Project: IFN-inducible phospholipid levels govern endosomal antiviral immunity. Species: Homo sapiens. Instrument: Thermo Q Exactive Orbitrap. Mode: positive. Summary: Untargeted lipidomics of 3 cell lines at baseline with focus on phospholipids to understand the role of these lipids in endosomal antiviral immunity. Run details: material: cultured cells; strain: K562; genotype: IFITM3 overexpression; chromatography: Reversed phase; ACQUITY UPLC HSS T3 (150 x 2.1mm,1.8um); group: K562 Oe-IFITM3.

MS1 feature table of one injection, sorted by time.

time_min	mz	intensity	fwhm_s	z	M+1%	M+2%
10.77	194.9606	2.2e4	154	-	-	-
10.77	170.0939	1.0e4	7	-	-	-
10.77	233.0545	1.0e4	9	-	-	-
10.77	134.1449	1.2e4	21	-	-	-
10.80	834.6782	3.1e4	4	-	-	-
10.80	759.2224	1.6e4	3	-	-	-
10.80	715.5874	1.2e4	14	-	-	-
10.80	263.0665	1.1e4	9	-	-	-
10.80	698.2551	9.8e4	4	1	60	45
10.80	654.5668	4.4e4	5	1	59	-
10.80	784.6173	3.0e4	35	1	46	-
10.80	243.0319	2.9e4	88	-	-	-
10.80	714.6235	2.3e4	10	-	-	-
10.80	127.1193	1.4e4	9	-	-	-
10.80	254.9930	9.7e3	12	-	-	-
10.82	692.6551	4.2e4	5	1	41	-
10.82	679.4311	3.0e4	4	-	-	-
10.82	674.5567	2.2e4	10	-	-	-
10.82	295.0703	1.2e4	32	-	-	-
10.82	227.2009	9.8e3	8	-	-	-
10.82	665.5743	9.7e3	5	-	-	-
10.83	127.0834	8.9e3	6	-	-	-
10.85	619.5274	9.2e4	5	1	40	-
10.85	341.3052	4.7e4	5	-	-	-
10.85	684.6497	4.4e4	4	-	-	-
10.85	736.6118	3.6e4	60	-	-	-
10.85	522.5976	1.6e4	16	-	-	-
10.86	630.6182	4.1e4	4	-	-	-
10.86	856.6356	3.8e4	67	-	-	-
10.86	645.5426	3.5e4	4	-	-	-
10.86	605.5505	3.3e4	4	-	-	-
10.86	642.5671	2.9e4	8	1	51	-
10.86	670.6107	2.1e4	4	-	-	-
10.86	339.2895	2.1e4	7	-	-	-
10.86	200.2010	1.3e4	176	-	-	-
10.86	340.3938	1.1e4	7	-	-	-
10.88	622.6135	8.4e4	4	1	43	-
10.88	837.6822	3.2e4	9	1	49	-
10.88	544.4939	2.8e4	8	1	39	-
10.88	666.6032	1.9e4	4	-	-	-
10.88	183.1941	1.4e4	15	-	-	-
10.88	300.2898	1.1e4	16	-	-	-
10.89	375.2144	6.9e4	86	-	-	-
10.89	604.6028	3.4e4	4	-	-	-
10.89	680.6664	2.4e4	3	-	-	-
10.89	639.6118	2.1e4	14	-	-	-
10.89	245.0290	1.8e4	99	-	-	-
10.89	798.6819	1.7e4	7	-	-	-
10.89	271.2270	1.5e4	84	-	-	-
10.89	225.1487	1.4e4	14	-	-	-
10.89	854.5829	1.3e4	13	-	-	-
10.89	236.0122	1.2e4	50	-	-	-
10.89	628.9588	1.2e4	6	-	-	-
10.89	155.1667	1.2e4	19	-	-	-
10.89	272.2585	1.2e4	84	-	-	-
10.89	139.0503	1.0e4	12	-	-	-
10.89	255.1954	9.5e3	12	-	-	-
10.91	127.1268	4.4e4	27	-	-	-
10.91	155.1004	2.2e4	37	-	-	-
10.91	158.0116	1.2e4	12	-	-	-
10.91	420.3188	1.1e4	6	-	-	-
10.94	817.7102	3.7e4	14	-	-	-
10.94	174.1492	9.0e3	9	-	-	-
10.94	238.0106	8.7e3	5	-	-	-
10.95	661.5378	7.5e4	7	1	48	-
10.95	698.6102	7.4e4	5	-	-	-
10.95	141.1333	4.7e4	12	-	-	-
10.95	439.3781	3.8e4	5	-	-	-
10.95	676.6605	3.5e4	7	-	-	-
10.95	646.6116	2.1e4	3	-	-	-
10.95	295.2268	1.2e4	8	-	-	-
10.95	628.5874	1.1e4	4	-	-	-
10.95	263.0666	1.1e4	5	-	-	-
10.95	411.3470	1.0e4	3	-	-	-
10.97	638.6083	4.5e4	19	-	-	-
10.97	740.6758	2.6e4	6	-	-	-
10.97	857.6383	2.5e4	68	-	-	-
10.97	155.2079	2.2e4	14	-	-	-
10.97	698.6638	2.0e4	3	-	-	-
10.97	832.2402	1.9e4	3	-	-	-
10.97	677.5121	1.8e4	4	-	-	-
10.97	154.1232	1.2e4	16	-	-	-
10.97	473.2653	1.0e4	11	-	-	-
10.98	664.6238	3.9e4	21	1	49	-
10.98	668.6551	3.5e4	7	1	49	-
10.98	279.1481	1.1e4	9	-	-	-
11.00	636.6288	3.1e4	4	-	-	-
11.00	558.5095	2.5e4	9	-	-	-
11.00	786.6424	1.9e4	7	-	-	-
11.00	568.5667	1.5e4	4	-	-	-
11.00	916.6032	1.4e4	70	-	-	-
11.01	687.5550	1.6e4	3	-	-	-
11.01	696.5920	1.4e4	4	-	-	-
11.01	916.7080	1.4e4	7	-	-	-
11.01	247.0279	1.4e4	27	-	-	-
11.01	215.9786	1.1e4	7	-	-	-
11.01	444.3797	1.0e4	7	-	-	-
11.01	174.1280	9.9e3	9	-	-	-
11.03	281.2475	1.3e4	128	-	-	-
11.04	306.2040	4.2e4	139	-	-	-
11.04	169.1628	3.0e4	26	-	-	-
11.04	132.1332	2.4e4	35	-	-	-
11.04	888.7674	1.8e4	16	-	-	-
11.04	282.2544	1.6e4	238	-	-	-
11.04	702.5882	1.6e4	7	-	-	-
11.04	708.6138	1.5e4	5	-	-	-
11.04	133.1445	1.1e4	10	-	-	-
11.04	168.1578	1.1e4	47	-	-	-
11.06	647.5586	7.3e4	4	1	40	-
11.06	341.3051	4.4e4	7	-	-	-
11.06	712.6814	4.3e4	4	1	51	-
11.06	127.1182	2.5e4	29	-	-	-
11.06	800.6594	1.5e4	4	-	-	-
11.06	690.6753	1.5e4	4	-	-	-
11.06	225.1487	1.3e4	10	-	-	-
11.06	141.1496	9.6e3	5	-	-	-
11.07	670.5978	3.4e4	8	1	48	-
11.07	638.6446	3.1e4	4	-	-	-
11.07	682.6704	2.1e4	6	-	-	-
11.07	668.6186	1.7e4	5	-	-	-
11.07	264.1573	1.7e4	160	-	-	-
11.07	170.0942	1.2e4	9	-	-	-
11.07	166.1592	1.1e4	23	-	-	-
11.07	336.3261	1.1e4	9	-	-	-
11.07	339.2895	9.1e3	3	-	-	-
11.09	846.2922	8.5e4	4	-	-	-
11.09	847.2933	7.5e4	4	1	86	44
11.09	739.6352	2.9e4	4	-	-	-
11.09	826.7129	2.9e4	7	1	53	-
11.09	858.6376	1.5e4	44	-	-	-
11.09	1032.6908	1.4e4	50	-	-	-
11.09	395.3118	1.3e4	33	-	-	-
11.09	169.1797	1.2e4	8	-	-	-
11.09	304.3002	1.2e4	9	-	-	-
11.09	728.6044	9.2e3	5	-	-	-
11.09	672.6264	5.3e4	3	1	60	-
11.09	708.6972	5.1e4	3	-	-	-
11.09	839.6283	4.5e4	60	-	-	-
11.09	783.6142	3.5e4	65	-	-	-
11.09	737.6153	3.2e4	28	-	-	-
11.09	401.1595	1.5e4	124	-	-	-
11.09	278.2886	1.4e4	9	-	-	-
11.09	583.5659	1.3e4	3	-	-	-
11.09	515.0079	1.2e4	17	-	-	-
11.09	132.1451	1.2e4	9	-	-	-
11.09	180.0453	9.9e3	7	-	-	-
11.09	137.0797	9.5e3	9	-	-	-
11.12	127.1270	3.6e4	31	-	-	-
11.12	293.2109	3.0e4	5	-	-	-
11.12	311.2216	1.6e4	4	-	-	-
11.12	155.0876	1.4e4	44	-	-	-
11.12	572.5250	6.8e4	8	1	43	-
11.12	141.1281	3.2e4	141	-	-	-
11.12	890.7795	3.1e4	6	1	63	-
11.12	141.0917	2.1e4	84	-	-	-
11.12	139.0503	1.1e4	14	-	-	-
11.12	127.0834	8.8e3	4	-	-	-
11.15	814.6758	4.1e4	7	1	31	-
11.15	704.6917	3.1e4	4	-	-	-
11.15	916.7960	2.9e4	7	1	50	-
11.15	726.6944	2.9e4	4	-	-	-
11.15	439.3780	2.8e4	5	-	-	-
11.15	737.5474	2.8e4	4	-	-	-
11.15	845.7255	2.3e4	52	-	-	-
11.15	944.7394	1.6e4	6	-	-	-
11.15	855.7023	1.4e4	3	-	-	-
11.15	940.7946	1.2e4	7	-	-	-
11.15	372.3192	9.9e3	10	-	-	-
11.15	725.6401	9.4e4	5	-	-	-
11.15	689.5688	7.6e4	5	1	45	-
11.15	780.6615	4.7e4	54	-	-	-
11.15	674.6425	4.2e4	3	-	-	-
11.15	467.4092	3.7e4	3	-	-	-
11.15	768.7074	2.2e4	7	-	-	-
11.15	988.6419	1.4e4	37	-	-	-
11.15	914.7806	1.3e4	12	-	-	-
11.15	141.1026	1.2e4	23	-	-	-
11.17	696.6856	4.4e4	6	1	48	-
11.17	715.5885	2.3e4	9	-	-	-
11.17	840.7289	2.2e4	6	-	-	-
11.18	155.1609	7.2e4	158	-	-	-
11.18	586.5408	3.9e4	11	1	44	-
11.18	664.6591	1.9e4	3	-	-	-
11.18	155.1751	1.7e4	104	-	-	-
11.18	669.5590	1.5e4	3	-	-	-
11.18	304.3001	1.3e4	5	-	-	-
11.18	415.2114	1.1e4	14	-	-	-
11.20	242.1750	4.7e4	190	-	-	-
11.20	840.6270	2.2e4	52	-	-	-
11.20	803.6785	2.1e4	51	-	-	-
11.20	185.1923	1.8e4	245	-	-	-
11.20	1039.8054	9.2e3	12	-	-	-
11.21	838.6259	7.4e4	61	-	-	-
11.21	736.6447	4.0e4	5	1	42	-
11.21	267.1954	2.4e4	169	-	-	-
11.21	928.6761	2.2e4	54	1	76	-
11.21	892.7930	1.8e4	9	-	-	-
11.21	908.7889	1.7e4	3	-	-	-
11.21	155.1665	1.3e4	6	-	-	-
11.21	242.2479	1.2e4	21	-	-	-
11.23	155.1480	7.2e4	21	-	-	-
11.23	828.6913	5.2e4	7	1	51	-
11.23	740.7122	4.4e4	4	1	38	-
11.23	698.6301	4.3e4	7	1	58	-
11.23	970.7226	3.3e4	58	-	-	-
11.23	696.6498	2.3e4	10	-	-	-
11.23	132.1330	2.1e4	7	-	-	-
11.23	869.7182	1.4e4	7	-	-	-
11.23	132.1451	1.1e4	11	-	-	-
11.24	180.1093	4.0e4	56	-	-	-
11.24	128.1203	3.4e4	298	-	-	-
11.24	710.7016	2.8e4	6	1	46	-
11.24	670.6342	2.2e4	4	-	-	-
11.24	972.7699	1.9e4	6	-	-	-
11.24	144.0381	1.5e4	19	-	-	-
11.24	278.2886	1.5e4	7	-	-	-
11.24	292.8760	1.3e4	5	-	-	-
11.24	270.9568	1.3e4	5	-	-	-
11.24	170.1177	1.2e4	7	-	-	-
11.24	168.1496	1.1e4	35	-	-	-
11.24	398.9235	1.1e4	5	-	-	-
11.24	250.2511	1.1e4	28	-	-	-
11.24	235.2505	1.1e4	6	-	-	-
11.24	180.1747	9.2e3	7	-	-	-
11.24	207.1381	8.8e3	5	-	-	-
11.26	685.5532	4.0e4	6	-	-	-
11.26	686.5568	3.5e4	7	-	-	-
11.26	721.6241	3.5e4	4	-	-	-
11.26	666.6759	3.4e4	3	-	-	-
11.26	1030.6899	2.6e4	59	-	-	-
11.26	277.2163	2.1e4	5	-	-	-
11.26	854.7434	1.8e4	10	-	-	-
11.26	399.3263	1.7e4	142	-	-	-
11.26	265.0867	1.5e4	40	-	-	-
11.27	153.0904	4.3e4	63	-	-	-
11.27	918.8105	3.4e4	6	1	61	-
11.27	971.7244	2.7e4	49	-	-	-
11.27	584.5613	1.9e4	5	-	-	-
11.27	942.8109	1.2e4	10	-	-	-
11.27	424.3634	1.1e4	39	-	-	-
11.27	336.3261	1.1e4	7	-	-	-
11.27	127.1632	9.3e3	14	-	-	-
11.29	671.5766	2.7e4	3	-	-	-
11.29	132.1331	2.1e4	38	-	-	-
11.29	141.1477	1.5e4	91	-	-	-
11.29	911.6676	1.3e4	35	-	-	-
11.29	656.4580	9.9e3	7	-	-	-
11.30	141.1331	5.3e4	16	-	-	-
11.30	750.6611	1.8e4	4	-	-	-
11.30	466.1757	1.6e4	79	-	-	-
11.30	847.6636	1.3e4	5	-	-	-
11.30	227.9966	9.1e3	12	-	-	-
11.32	155.1628	3.4e4	60	-	-	-
11.32	732.7228	2.7e4	4	-	-	-
11.32	883.7338	2.7e4	6	1	46	-
11.32	684.6487	1.6e4	5	-	-	-
11.32	134.1451	8.5e3	5	-	-	-
11.33	960.8254	7.5e4	58	-	-	-
11.33	600.5563	7.4e4	9	1	46	-
11.33	753.6754	5.7e4	10	-	-	-
11.33	724.7174	5.4e4	5	1	52	-
11.33	717.6000	5.2e4	5	1	50	-
11.33	169.1631	2.7e4	31	-	-	-
11.33	495.4408	2.7e4	5	-	-	-
11.33	846.7271	1.9e4	44	-	-	-
11.33	467.4095	1.8e4	14	-	-	-
11.33	298.2378	1.8e4	129	-	-	-
11.33	427.3785	1.7e4	87	-	-	-
11.33	972.7247	1.4e4	50	-	-	-
11.33	796.7379	1.4e4	9	-	-	-
11.33	920.8244	1.2e4	5	-	-	-
11.33	139.0503	1.1e4	82	-	-	-
11.35	647.5764	9.4e4	5	1	46	-
11.35	687.5684	7.2e4	5	1	50	-
11.35	723.6399	5.3e4	5	1	51	-
11.35	279.2319	3.6e4	6	-	-	-
11.35	743.6182	1.9e4	9	-	-	-
11.35	804.6817	1.4e4	29	-	-	-
11.35	257.2669	9.9e3	5	-	-	-
11.35	207.1381	9.7e3	15	-	-	-
11.36	897.7493	1.8e4	7	-	-	-
11.36	781.6622	1.8e4	56	-	-	-
11.36	199.1443	9.7e3	14	-	-	-
11.38	216.1789	1.9e4	262	-	-	-
11.38	183.1941	1.7e4	21	-	-	-
11.38	293.2109	1.4e4	4	-	-	-
11.38	286.2378	1.2e4	26	-	-	-
11.38	253.2164	1.1e4	5	-	-	-
11.38	420.3188	9.5e3	18	-	-	-
11.38	300.2897	9.2e3	13	-	-	-
11.38	145.1417	9.2e3	8	-	-	-
11.39	726.6607	7.6e4	6	1	56	-
11.39	141.1332	5.7e4	16	-	-	-
11.39	850.6985	3.9e4	42	-	-	-
11.39	235.2331	2.7e4	5	-	-	-
11.39	249.2482	2.3e4	6	-	-	-
11.39	624.6291	2.2e4	4	-	-	-
11.39	661.5564	2.0e4	4	-	-	-
11.39	953.7143	1.5e4	49	-	-	-
11.39	310.3104	1.5e4	96	-	-	-
11.39	700.5715	1.5e4	44	-	-	-
11.39	278.2887	1.4e4	5	-	-	-
11.39	162.1489	1.1e4	16	-	-	-
11.41	790.6918	5.3e4	7	1	57	-
11.41	614.5720	4.1e4	9	1	42	-
11.41	1094.9262	1.8e4	49	-	-	-
11.41	343.2955	1.5e4	58	-	-	-
11.41	197.1939	1.4e4	61	-	-	-
11.41	441.3939	1.1e4	52	-	-	-
11.41	227.2008	1.0e4	27	-	-	-
11.41	752.6763	7.0e4	5	-	-	-
11.41	892.7451	5.3e4	51	1	75	-
11.41	698.6653	4.0e4	5	1	48	-
11.41	738.7321	3.1e4	4	1	47	-
11.41	694.7071	3.1e4	4	-	-	-
11.41	816.7073	2.4e4	9	1	60	-
11.41	449.1489	2.4e4	115	-	-	-
11.41	1111.8436	1.1e4	9	-	-	-
11.41	155.1408	9.8e3	7	-	-	-
11.44	1153.8922	3.4e4	52	-	-	-
11.44	911.7683	2.5e4	12	1	45	-
11.44	1031.6918	2.3e4	59	-	-	-
11.44	724.6808	1.5e4	4	-	-	-
11.44	455.4095	1.1e4	18	-	-	-
11.44	778.6915	7.9e4	5	1	48	-
11.44	127.1191	2.0e4	14	-	-	-
11.44	910.6651	1.8e4	59	-	-	-
11.44	918.7643	1.6e4	17	1	49	-
11.44	141.1027	1.4e4	14	-	-	-
11.44	612.5929	1.3e4	7	-	-	-
11.47	663.5711	9.5e4	4	1	54	16
11.47	295.2269	8.7e4	4	-	-	-
11.47	277.2163	5.9e4	4	-	-	-
11.47	721.6243	5.1e4	4	1	51	-
11.47	172.1526	1.8e4	265	-	-	-
11.47	227.1753	1.5e4	86	-	-	-
11.47	169.1797	1.3e4	28	-	-	-
11.47	156.1021	1.1e4	26	-	-	-
11.47	170.1177	8.5e3	6	-	-	-
11.47	745.6312	4.3e4	5	-	-	-
11.47	804.7097	4.0e4	5	1	64	-
11.47	173.1286	3.6e4	178	-	-	-
11.47	712.6803	2.8e4	5	-	-	-
11.47	626.6083	2.6e4	6	1	45	-
11.47	155.1003	2.3e4	28	-	-	-
11.47	127.1182	2.2e4	14	-	-	-
11.47	1050.8765	1.3e4	45	1	86	-
11.47	1224.9291	1.3e4	56	-	-	-
11.47	180.1747	1.1e4	22	-	-	-
11.47	285.2425	1.1e4	22	-	-	-
11.47	417.3362	1.0e4	15	-	-	-
11.50	141.1332	5.3e4	14	-	-	-
11.50	752.7486	3.5e4	4	1	53	-
11.50	708.7228	3.4e4	4	1	56	-
11.50	868.7378	2.9e4	7	1	54	-
11.50	270.2064	2.6e4	166	-	-	-
11.50	771.6474	2.5e4	4	-	-	-
11.50	235.2331	2.2e4	17	-	-	-
11.50	126.0916	1.7e4	231	-	-	-
11.50	925.7822	1.3e4	5	-	-	-
11.50	154.1231	1.2e4	70	-	-	-
11.50	131.0817	1.2e4	25	-	-	-
11.50	163.0754	1.2e4	87	-	-	-
11.50	242.2478	1.2e4	116	-	-	-
11.50	198.1983	1.1e4	114	-	-	-
11.50	172.1609	1.0e4	9	-	-	-
11.50	954.7133	9.8e3	9	-	-	-
11.50	376.2177	9.5e3	9	-	-	-
11.50	884.7545	8.7e4	7	1	58	19
11.50	894.7524	5.4e4	10	1	50	-
11.50	628.5875	4.3e4	9	1	44	-
11.50	550.6286	4.2e4	21	1	40	-
11.50	1074.9126	3.4e4	49	-	-	-
11.50	145.1336	2.4e4	173	-	-	-
11.50	213.1598	2.2e4	154	-	-	-
11.50	302.1964	2.1e4	174	-	-	-
11.50	797.6621	2.1e4	5	-	-	-
11.50	244.1909	1.9e4	159	-	-	-
11.50	664.4575	1.2e4	30	-	-	-
11.50	158.1177	1.2e4	9	-	-	-
11.50	270.2429	1.1e4	82	-	-	-
11.53	226.1803	2.5e4	148	-	-	-
11.53	215.9785	1.3e4	35	-	-	-
11.53	420.3188	1.0e4	15	-	-	-
11.53	414.3212	1.8e4	159	-	-	-
11.53	155.1332	1.7e4	40	-	-	-
11.53	141.1206	1.4e4	16	-	-	-
11.53	715.5915	1.1e4	7	-	-	-
11.55	961.8284	6.0e4	51	-	-	-
11.55	920.7700	4.6e4	6	1	61	-
11.55	169.1775	2.7e4	126	-	-	-
11.55	1266.9758	1.8e4	42	1	99	-
11.55	183.1941	1.6e4	35	-	-	-
11.55	759.6472	1.4e4	4	-	-	-
11.55	1276.0924	9.7e3	18	-	-	-
11.56	726.6963	3.6e4	4	1	32	-
11.56	1152.8897	3.5e4	59	-	-	-
11.56	640.6238	3.3e4	5	1	55	-
11.56	946.7856	2.9e4	5	1	67	-
11.56	141.0918	2.2e4	28	-	-	-
